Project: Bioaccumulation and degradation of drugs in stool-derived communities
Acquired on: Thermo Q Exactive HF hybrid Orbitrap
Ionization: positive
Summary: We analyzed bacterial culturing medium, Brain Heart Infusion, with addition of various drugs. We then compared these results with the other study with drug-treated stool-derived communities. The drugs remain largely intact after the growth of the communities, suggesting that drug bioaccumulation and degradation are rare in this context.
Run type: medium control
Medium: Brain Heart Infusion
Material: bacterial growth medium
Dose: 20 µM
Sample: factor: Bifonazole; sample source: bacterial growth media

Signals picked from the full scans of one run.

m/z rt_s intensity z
135.081 25 5.0e5 -
105.070 25 8.0e5 -
194.118 25 7.8e5 -
236.128 25 6.9e5 -
461.294 25 4.4e6 1
181.134 25 2.4e6 -
138.091 25 2.3e6 -
368.127 25 2.2e6 -
553.264 25 1.7e6 -
170.118 25 1.7e6 -
285.894 25 1.5e6 -
242.284 25 1.4e6 -
251.185 25 1.3e6 -
430.201 25 9.9e5 -
107.517 25 9.3e5 -
196.097 25 7.9e5 -
97.065 25 5.8e5 -
279.159 25 5.8e5 -
111.020 26 4.3e6 -
193.170 26 4.3e6 -
241.101 26 4.1e6 -
326.920 26 3.8e6 -
78.040 26 3.6e6 -
228.093 26 3.4e6 -
265.097 26 3.2e6 -
242.110 26 3.1e6 -
224.012 26 3.1e6 -
61.029 26 3.0e6 -
227.175 26 2.9e6 -
110.522 26 2.8e6 -
359.819 26 2.7e6 -
312.697 26 2.6e6 -
393.121 26 2.6e6 -
239.086 26 2.2e6 -
61.030 26 2.1e6 -
309.622 26 2.1e6 -
433.819 26 2.0e6 -
244.182 26 2.0e6 -
242.058 26 1.9e6 -
354.112 26 1.8e6 -
213.160 26 1.8e6 -
95.061 26 1.7e6 -
68.498 26 1.6e6 -
405.824 26 1.6e6 -
215.085 26 1.5e6 -
112.018 26 1.4e6 -
193.134 26 1.3e6 -
505.749 26 1.2e6 -
83.061 26 1.2e6 -
303.904 26 1.1e6 -
115.055 26 1.1e6 -
246.863 26 1.1e6 -
184.133 26 1.0e6 -
241.170 26 1.0e6 -
350.100 26 1.0e6 -
65.006 26 9.5e5 -
327.918 26 9.3e5 -
148.060 26 8.0e5 -
181.993 26 7.4e5 -
219.113 26 7.1e5 -
91.055 26 6.8e5 -
128.107 26 5.8e5 -
191.118 26 5.8e5 -
160.076 26 5.6e5 -
135.102 26 5.0e5 -
167.118 26 4.5e6 -
180.102 26 3.9e6 -
386.080 26 3.5e6 -
88.112 26 3.2e6 -
116.144 26 2.9e6 -
226.012 26 1.5e6 -
207.113 26 1.3e6 -
178.086 26 1.2e6 -
261.160 26 1.1e6 -
129.959 26 9.8e5 -
286.891 26 9.4e5 -
196.133 26 9.3e5 -
247.144 26 7.9e5 -
106.050 26 7.3e5 -
189.071 26 7.2e5 -
166.123 26 6.9e5 -
120.066 26 6.7e5 -
61.281 26 5.9e5 -
284.139 27 4.8e6 -
127.087 27 5.3e5 -
329.025 27 4.6e6 -
414.103 27 2.6e6 1
179.118 27 1.0e6 -
122.072 27 8.3e5 -
107.053 27 8.1e5 -
182.118 27 8.1e5 -
107.033 27 7.0e5 -
91.022 27 6.3e5 -
61.282 27 4.2e5 -
122.097 27 4.2e6 1
370.052 27 2.3e6 -
124.076 27 1.8e6 -
151.087 27 1.6e6 -
133.076 27 1.5e6 -
108.081 27 1.2e6 -
